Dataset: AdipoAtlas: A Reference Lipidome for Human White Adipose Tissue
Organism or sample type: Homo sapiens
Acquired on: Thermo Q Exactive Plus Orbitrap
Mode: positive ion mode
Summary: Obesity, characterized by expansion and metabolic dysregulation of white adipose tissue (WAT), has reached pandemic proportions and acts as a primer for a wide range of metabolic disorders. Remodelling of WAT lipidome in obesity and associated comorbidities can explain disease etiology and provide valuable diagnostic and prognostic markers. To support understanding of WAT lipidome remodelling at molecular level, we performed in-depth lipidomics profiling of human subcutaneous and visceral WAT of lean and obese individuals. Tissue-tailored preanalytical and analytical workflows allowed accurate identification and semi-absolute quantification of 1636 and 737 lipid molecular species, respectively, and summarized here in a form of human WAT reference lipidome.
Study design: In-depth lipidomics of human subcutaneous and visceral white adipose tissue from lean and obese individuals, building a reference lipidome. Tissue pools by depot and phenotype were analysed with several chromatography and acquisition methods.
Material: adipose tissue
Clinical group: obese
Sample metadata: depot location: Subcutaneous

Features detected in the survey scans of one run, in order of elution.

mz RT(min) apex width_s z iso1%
182.092 1.97 2.2e5 4 - -
300.264 1.97 2.2e5 10 - -
524.361 1.97 7.1e5 10 2 72
215.139 1.97 4.7e5 7 - -
311.194 1.97 4.5e5 17 - -
170.027 1.98 3.0e5 77 - -
548.408 1.98 2.3e5 6 - -
609.309 1.99 2.2e6 15 - -
322.272 1.99 1.4e6 9 1 31
264.232 1.99 1.2e6 7 1 22
326.305 1.99 8.6e5 7 1 24
838.580 1.99 5.9e5 17 - -
592.398 1.99 5.2e5 17 - -
280.264 1.99 5.0e5 8 - -
1024.679 1.99 4.9e5 18 - -
207.109 1.99 4.1e5 10 - -
283.276 1.99 3.8e5 9 - -
506.391 1.99 3.5e5 6 - -
308.256 1.99 3.2e5 10 - -
852.595 1.99 2.9e5 4 - -
421.225 1.99 2.7e5 10 - -
639.542 1.99 2.4e5 9 - -
252.268 2.00 1.2e6 7 1 21
824.565 2.00 8.3e5 20 - -
235.119 2.00 6.6e5 16 - -
265.252 2.00 5.4e5 8 - -
286.282 2.00 5.0e5 4 - -
535.400 2.00 4.8e5 9 - -
625.283 2.00 4.8e5 9 1 28
264.268 2.00 4.5e5 8 - -
167.048 2.00 4.5e5 51 - -
417.228 2.00 3.9e5 7 - -
398.258 2.00 3.7e5 9 - -
286.266 2.00 3.7e5 9 - -
403.238 2.00 3.0e5 7 - -
535.315 2.00 2.3e5 15 - -
247.242 2.00 2.2e5 10 - -
160.973 2.01 2.9e5 66 - -
571.894 2.01 2.7e5 6 - -
313.672 2.01 2.1e5 17 - -
284.286 2.02 1.7e6 10 - -
300.307 2.02 7.4e5 6 - -
282.272 2.02 6.6e5 10 - -
177.055 2.02 6.4e5 78 - -
592.899 2.02 4.2e5 9 - -
462.291 2.02 4.1e5 14 - -
646.525 2.02 4.0e5 5 - -
374.578 2.02 3.8e5 4 - -
418.226 2.02 2.7e5 10 - -
861.597 2.02 2.5e5 25 - -
561.364 2.02 2.4e5 5 - -
1025.681 2.02 2.4e5 25 - -
238.253 2.02 2.3e5 4 - -
539.267 2.02 2.2e5 20 - -
191.103 2.03 2.4e6 12 1 10
301.286 2.03 1.3e6 6 - -
299.278 2.03 1.1e6 8 - -
171.102 2.03 9.3e5 5 - -
416.230 2.03 8.2e5 9 - -
227.200 2.03 7.0e5 7 - -
284.259 2.03 6.5e5 8 - -
347.243 2.03 4.7e5 8 1 33
374.913 2.03 4.3e5 7 - -
293.191 2.03 3.8e5 26 - -
550.418 2.03 2.9e5 13 - -
874.608 2.03 2.8e5 5 2 68
576.323 2.03 2.6e5 17 - -
364.269 2.04 2.4e6 6 1 17
543.361 2.04 1.6e6 38 2 53
811.051 2.04 1.2e6 33 - -
534.312 2.04 7.4e5 43 - -
369.224 2.04 6.2e5 5 - -
346.707 2.04 3.1e5 17 - -
355.722 2.04 2.5e5 20 - -
825.066 2.04 8.3e5 15 2 74
610.313 2.04 7.6e5 12 - -
252.138 2.04 3.2e5 14 - -
181.145 2.04 2.5e5 5 - -
167.093 2.04 2.3e5 4 - -
248.222 2.05 2.2e6 14 - -
214.085 2.05 4.0e5 11 - -
179.978 2.05 3.2e5 5 - -
607.362 2.05 2.4e5 11 - -
254.248 2.05 2.2e5 7 - -
158.978 2.06 6.2e5 31 - -
155.047 2.06 3.0e5 8 - -
230.102 2.06 2.8e5 7 - -
198.076 2.06 2.8e5 5 - -
542.265 2.06 2.4e5 10 - -
316.962 2.06 2.3e5 19 - -
272.258 2.07 5.7e5 12 1 17
281.185 2.07 2.5e5 13 - -
623.398 2.07 2.2e5 6 - -
192.124 2.08 9.6e5 3 - -
177.113 2.08 5.1e5 2 - -
167.093 2.08 3.8e5 3 - -
514.377 2.08 2.4e5 9 - -
548.364 2.09 2.5e5 10 - -
525.288 2.10 2.5e6 11 1 27
273.117 2.10 7.8e5 12 - -
